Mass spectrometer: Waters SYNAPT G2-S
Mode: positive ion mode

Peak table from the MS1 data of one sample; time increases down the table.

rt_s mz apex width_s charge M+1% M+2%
115 178.086 1.8e3 32 - - -
115 202.086 1.4e3 37 - - -
115 205.048 1.3e3 62 - - -
118 178.123 1.8e3 29 - - -
118 216.066 1.3e3 29 - - -
118 204.102 1.2e3 37 - - -
118 368.138 1.1e3 20 - - -
122 285.092 1.6e3 37 - - -
122 191.070 1.5e3 36 - - -
122 234.113 1.5e3 24 - - -
122 183.064 1.4e3 52 - - -
122 264.123 1.2e3 24 - - -
122 236.128 1.1e3 20 - - -
122 149.071 1.1e3 24 - - -
127 392.095 1.7e3 29 - - -
127 133.065 1.5e3 57 - - -
127 278.102 1.5e3 25 - - -
127 388.165 1.4e3 29 - - -
127 246.112 1.2e3 32 - - -
127 243.120 1.0e3 37 - - -
130 441.172 1.8e3 25 - - -
130 383.095 1.7e3 29 - - -
130 421.107 1.6e3 42 - - -
130 161.060 1.6e3 37 - - -
130 255.121 9.2e2 57 - - -
135 469.204 1.5e3 45 - - -
135 267.085 1.5e3 36 - - -
135 369.115 1.5e3 25 - - -
135 441.137 1.4e3 37 - - -
135 175.112 1.4e3 20 - - -
135 233.081 1.2e3 33 - - -
135 351.142 1.1e3 33 - - -
135 161.096 1.1e3 29 - - -
139 131.086 1.6e3 80 - - -
139 177.091 9.8e2 40 - - -
144 467.189 1.7e3 33 - - -
144 417.136 1.6e3 52 - - -
144 355.100 1.4e3 45 - - -
144 141.019 1.3e3 49 - - -
144 312.123 1.3e3 17 - - -
144 215.125 1.0e3 32 - - -
147 139.076 1.7e3 37 - - -
147 251.089 1.5e3 29 - - -
147 182.058 1.4e3 20 - - -
147 159.079 1.4e3 45 - - -
147 293.137 1.3e3 32 - - -
147 311.182 1.1e3 60 - - -
147 325.163 8.3e2 42 - - -
147 225.148 8.1e2 32 - - -
151 191.143 1.8e3 29 - - -
151 189.090 1.2e3 65 - - -
151 308.151 9.6e2 24 - - -
151 335.146 7.9e2 32 - - -
151 141.069 6.4e2 69 - - -
156 135.117 1.4e3 32 - - -
156 463.121 1.1e3 33 - - -
159 215.104 1.7e3 29 - - -
159 113.987 1.5e3 45 - - -
159 195.101 1.4e3 28 - - -
159 453.173 8.1e2 57 - - -
159 277.105 7.8e2 37 - - -
159 399.165 7.5e2 17 - - -
159 293.172 5.3e2 33 - - -
159 233.153 5.2e2 73 - - -
164 137.096 1.8e3 17 - - -
164 355.172 1.6e3 25 - - -
164 262.107 1.6e3 64 - - -
164 193.122 1.2e3 53 - - -
164 290.141 1.0e3 17 - - -
164 161.133 8.1e2 28 - - -
164 226.085 5.6e2 37 - - -
167 179.072 1.6e3 28 - - -
167 173.096 1.6e3 20 - - -
167 121.065 1.3e3 92 - - -
167 163.112 1.0e3 53 - - -
167 147.117 1.0e3 25 - - -
167 205.123 6.3e2 17 - - -
172 239.126 1.0e3 53 - - -
176 339.142 5.8e2 48 - - -
176 175.076 5.8e2 41 - - -
179 471.219 1.7e3 60 - - -
179 219.102 9.3e2 33 - - -
179 405.117 8.1e2 40 - - -
179 158.961 7.9e2 50 - - -
179 203.180 4.4e2 33 - - -
179 337.166 4.3e2 28 - - -
184 187.126 9.6e2 60 - - -
184 217.123 7.0e2 57 - - -
184 297.167 4.9e2 28 - - -
184 138.990 3.2e2 40 - - -
184 425.103 3.1e2 25 - - -
187 323.158 1.8e3 35 - - -
187 209.080 1.7e3 20 - - -
187 467.153 1.4e3 13 - - -
187 136.932 1.0e3 61 - - -
187 159.117 1.0e3 57 - - -
187 361.146 9.8e2 25 - - -
187 231.061 9.1e2 16 - - -
187 485.138 7.0e2 49 - - -
187 221.154 3.7e2 23 - - -
192 381.115 1.8e3 36 - - -
192 315.121 1.1e3 25 - - -
192 469.167 1.0e3 21 - - -
192 144.992 9.1e2 109 - - -
192 252.124 7.6e2 33 - - -
192 311.142 7.5e2 40 - - -
192 207.111 5.7e2 40 - - -
192 201.166 5.7e2 36 - - -
192 465.174 5.5e2 23 - - -
192 224.029 3.1e2 36 - - -
196 153.055 1.4e3 28 - - -
196 217.085 1.0e3 23 - - -
196 411.166 4.7e2 37 - - -
200 287.125 1.3e3 15 - - -
200 187.112 1.2e3 25 - - -
200 201.127 1.2e3 15 - - -
200 195.066 1.0e3 16 - - -
200 501.175 7.9e2 20 - - -
200 144.080 7.6e2 33 - - -
200 219.138 7.3e2 68 - - -
200 132.081 7.2e2 23 - - -
200 289.105 6.1e2 20 - - -
200 471.185 5.3e2 36 - - -
200 231.138 4.8e2 36 - - -
200 205.123 3.8e2 20 - - -
200 447.162 2.5e2 45 - - -
204 229.141 1.5e3 25 - - -
204 473.199 1.5e3 16 - - -
204 231.101 1.3e3 28 - - -
204 221.116 9.2e2 45 - - -
204 203.107 8.7e2 40 - - -
204 409.144 7.7e2 28 - - -
204 337.162 6.4e2 40 - - -
204 245.078 4.8e2 25 - - -
204 335.146 4.4e2 44 - - -
204 233.078 4.1e2 36 - - -
204 171.100 4.1e2 28 - - -
204 279.159 3.5e2 15 - - -
207 401.116 1.2e3 48 - - -
207 232.099 6.9e2 48 - - -
212 455.224 1.5e3 20 - - -
212 125.097 1.1e3 20 - - -
212 333.131 4.6e2 45 - - -
216 469.177 1.6e3 28 - - -
216 447.197 1.5e3 28 - - -
216 288.127 8.4e2 23 - - -
216 448.253 5.1e2 21 - - -
216 257.082 4.7e2 20 - - -
216 210.113 4.3e2 76 - - -
216 214.918 3.8e2 60 - - -
216 171.117 2.3e2 44 - - -
220 316.211 1.5e3 16 - - -
220 225.045 9.8e2 16 - - -
220 261.111 5.7e2 33 - - -
224 365.119 1.4e3 16 - - -
224 267.157 1.1e3 28 - - -
224 193.917 4.6e2 135 - - -
224 137.964 4.2e2 43 - - -
224 280.097 2.6e2 43 - - -
228 469.203 1.6e3 15 - - -
228 165.055 1.5e3 20 - - -
228 401.139 9.6e2 23 - - -
228 499.117 9.3e2 16 - - -
228 223.907 8.9e2 76 - - -
228 201.956 6.7e2 210 - - -
228 211.061 4.4e2 36 - - -
228 253.144 3.6e2 44 - - -
228 357.841 2.4e2 44 - - -
232 229.082 1.3e3 23 - - -
232 167.106 1.1e3 16 - - -
232 130.967 9.3e2 201 - - -
232 147.044 5.3e2 20 - - -
232 279.865 3.1e2 33 - - -
235 423.126 1.8e3 15 - - -
235 405.114 1.6e3 15 - - -
235 273.109 9.1e2 20 - - -
235 205.121 5.8e2 28 - - -
235 181.086 4.7e2 28 - - -
235 138.991 3.2e2 31 - - -
240 199.181 1.6e3 16 - - -
240 307.860 3.0e2 61 - - -
244 217.032 6.7e2 16 - - -
244 221.154 4.9e2 36 - - -
244 109.065 3.7e2 40 - - -
248 271.152 8.5e2 36 - - -
248 399.162 8.2e2 21 - - -
248 413.141 6.9e2 53 - - -
248 131.951 6.4e2 196 - - -
248 289.105 6.1e2 51 - - -
248 282.221 4.3e2 49 - - -
248 145.930 3.1e2 76 - - -
248 411.159 2.8e2 28 - - -
252 326.196 1.6e3 16 - - -
252 473.198 1.5e3 56 - - -
252 287.091 8.5e2 16 - - -
252 523.254 6.8e2 36 - - -
252 124.088 3.2e2 31 - - -
252 289.127 2.3e2 20 - - -
256 333.131 1.4e3 28 - - -
256 133.065 1.0e3 15 - - -
256 309.937 4.3e2 31 - - -
256 279.158 3.5e2 48 - - -
256 309.180 2.9e2 48 - - -
260 215.127 9.3e2 36 - - -
260 282.224 3.3e2 36 - - -
263 132.082 1.5e3 28 - - -
263 233.114 7.9e2 32 - - -
263 191.107 7.9e2 41 - - -
268 163.112 1.8e3 28 - - -
268 145.102 1.8e3 20 - - -
268 143.086 1.7e3 20 - - -
268 159.118 1.7e3 20 - - -
268 199.022 1.6e3 13 - - -
268 165.127 1.5e3 35 - - -
268 133.101 1.4e3 17 - - -
268 131.086 1.2e3 20 - - -
268 128.062 1.2e3 36 - - -
268 145.064 1.1e3 17 - - -
268 175.149 9.8e2 12 - - -
268 109.102 9.2e2 20 - - -
268 189.128 8.7e2 20 - - -
268 173.096 5.9e2 40 - - -
268 179.106 4.6e2 53 - - -
268 110.977 4.3e2 48 - - -
272 469.204 1.4e3 20 - - -
272 183.117 1.1e3 25 - - -
272 217.086 8.3e2 25 - - -
272 175.112 8.2e2 32 - - -
272 187.112 7.8e2 35 - - -
272 357.140 7.3e2 20 - - -
272 153.056 6.4e2 40 - - -
272 393.140 6.2e2 23 - - -
272 115.039 6.1e2 25 - - -
272 169.101 5.6e2 33 - - -
272 203.143 5.3e2 28 - - -
272 269.104 4.8e2 48 - - -
272 201.091 4.4e2 64 - - -
272 237.149 4.4e2 33 - - -
272 113.024 4.1e2 44 - - -
272 152.986 3.8e2 53 - - -
276 269.136 1.2e3 20 - - -
276 233.153 8.3e2 36 - - -
276 231.102 5.4e2 69 - - -
276 101.940 4.7e2 176 - - -
276 174.127 3.7e2 112 - - -
276 184.885 3.7e2 109 - - -
276 309.167 3.6e2 56 - - -
280 354.227 1.6e3 13 - - -
280 371.168 6.0e2 23 - - -
280 193.133 5.0e2 33 - - -
280 213.922 4.7e2 120 - - -
280 102.014 4.2e2 112 - - -
280 290.858 2.7e2 67 - - -
280 486.231 2.4e2 40 - - -
285 205.123 1.7e3 25 - - -
285 147.080 1.5e3 12 - - -
285 157.101 1.0e3 15 - - -
285 415.144 9.6e2 23 - - -
285 235.132 9.2e2 20 - - -
285 167.974 8.0e2 32 - - -
285 159.081 7.7e2 28 - - -
285 217.123 7.5e2 40 - - -
285 287.102 6.5e2 28 - - -
285 195.060 6.1e2 23 - - -
285 281.136 5.0e2 36 - - -
285 545.285 5.0e2 40 - - -
285 179.917 4.5e2 165 - - -
285 429.240 3.3e2 61 - - -
285 297.166 2.9e2 28 - - -
285 219.102 2.4e2 52 - - -
288 453.103 1.5e3 23 - - -
288 414.266 5.9e2 36 - - -
288 141.070 5.2e2 60 - - -
288 124.956 4.7e2 48 - - -
288 454.213 3.8e2 33 - - -
288 453.218 2.7e2 28 - - -
288 215.144 2.1e2 40 - - -
288 109.970 1.9e2 48 - - -
291 209.928 7.9e2 132 - - -
291 145.930 4.1e2 67 - - -
291 220.935 2.7e2 23 - - -
296 163.075 1.6e3 20 - - -
296 307.115 1.4e3 20 - - -
296 208.944 1.0e3 132 - - -
296 211.133 5.8e2 24 - - -
296 303.195 5.3e2 15 - - -
296 471.227 4.3e2 25 - - -
296 166.082 3.7e2 33 - - -
300 165.091 1.4e3 39 - - -
300 117.935 1.2e3 208 - - -
300 309.938 3.6e2 48 - - -
300 188.938 2.9e2 36 - - -
300 194.930 2.3e2 44 - - -
304 289.103 1.4e3 16 - - -
304 107.086 1.1e3 23 - - -
304 199.022 1.1e3 20 - - -
304 191.107 1.1e3 21 - - -
304 159.957 9.4e2 112 - - -
304 161.060 5.0e2 31 - - -
304 153.019 4.8e2 33 - - -
304 245.117 4.7e2 31 - - -
304 286.921 4.6e2 109 - - -
304 425.141 2.9e2 21 - - -
304 215.016 2.4e2 36 - - -
304 149.023 2.3e2 41 - - -
304 177.966 2.1e2 31 - - -
308 218.928 1.5e3 132 1 14 -
308 151.923 1.3e3 89 - - -
308 112.956 1.1e3 192 - - -
308 209.940 6.2e2 104 - - -
308 179.064 4.0e2 67 - - -
308 116.951 3.2e2 56 - - -
308 103.956 2.7e2 28 - - -
308 182.963 2.4e2 31 - - -
308 332.096 1.8e2 40 - - -
312 245.894 9.5e2 180 - - -
312 114.972 7.6e2 217 - - -
312 156.042 6.1e2 176 - - -
312 222.960 3.5e2 59 - - -
312 137.964 3.4e2 64 - - -
312 135.045 2.5e2 31 - - -
312 193.930 2.2e2 36 - - -
312 150.916 2.0e2 48 - - -
316 141.959 1.6e3 258 - - -
316 214.918 6.7e2 44 - - -
316 184.886 4.5e2 28 - - -
316 247.892 4.4e2 67 - - -
316 567.295 2.7e2 28 - - -
319 429.173 1.2e3 20 - - -
319 191.941 1.0e3 77 - - -
319 345.179 8.0e2 28 - - -
319 288.922 5.1e2 23 - - -
319 220.935 3.7e2 16 - - -
319 357.842 3.3e2 41 - - -
319 168.102 3.1e2 36 - - -
319 201.888 2.9e2 64 - - -
319 102.955 2.0e2 33 - - -
319 108.081 1.7e2 28 - - -
324 236.939 1.3e3 185 - - -
324 158.962 1.2e3 92 - - -
324 297.167 1.0e3 28 - - -
324 250.900 8.2e2 127 - - -
324 209.938 7.1e2 39 - - -
324 307.861 4.8e2 31 - - -
324 133.912 2.9e2 64 - - -
324 270.908 2.7e2 33 - - -
324 309.132 2.6e2 31 - - -
327 167.917 9.0e2 89 - - -
327 181.933 6.3e2 185 - - -
327 269.909 4.8e2 72 - - -
327 181.069 4.0e2 28 - - -
327 156.891 2.8e2 44 - - -
332 407.131 1.7e3 20 - - -
332 125.987 1.6e3 319 - - -
332 175.076 1.5e3 23 - - -
332 331.207 5.4e2 28 - - -
332 184.885 4.3e2 51 - - -
336 223.094 1.5e3 36 - - -
336 142.967 9.3e2 210 - - -
336 425.142 9.3e2 33 - - -
336 192.949 8.0e2 92 - - -
336 107.049 6.4e2 25 - - -
336 117.960 4.3e2 136 - - -
336 279.158 3.5e2 48 - - -
336 135.993 3.3e2 72 - - -
340 126.972 1.4e3 217 - - -
340 207.111 3.3e2 67 - - -
340 113.941 2.5e2 36 - - -
340 280.098 2.2e2 64 - - -
344 399.161 5.6e2 23 - - -
344 410.150 4.9e2 15 - - -
347 237.934 6.8e2 87 - - -
347 361.156 3.6e2 25 - - -
352 611.324 1.5e3 12 - - -
352 221.117 1.5e3 20 - - -
352 130.050 8.8e2 33 - - -
355 409.182 1.4e3 33 - - -
355 149.060 1.2e3 28 - - -
355 311.146 9.4e2 52 - - -
355 441.200 4.8e2 28 - - -
355 215.126 4.0e2 40 - - -
360 285.185 1.8e3 24 - - -
360 155.086 1.4e3 40 - - -
360 467.188 1.3e3 45 - - -
360 143.086 1.1e3 40 - - -
360 236.168 1.0e3 37 - - -
360 199.112 6.7e2 37 - - -
360 120.082 4.3e2 23 - - -
360 220.112 4.2e2 60 - - -
364 201.128 1.8e3 37 - - -
364 435.161 1.7e3 29 - - -
364 187.112 1.2e3 61 - - -
364 441.171 7.6e2 69 - - -
364 124.087 3.6e2 53 - - -
369 427.157 1.2e3 25 - - -
369 219.174 7.7e2 35 - - -
369 379.174 7.0e2 24 - - -
372 175.112 1.7e3 54 - - -
372 107.086 1.6e3 37 - - -
372 183.117 1.3e3 29 - - -
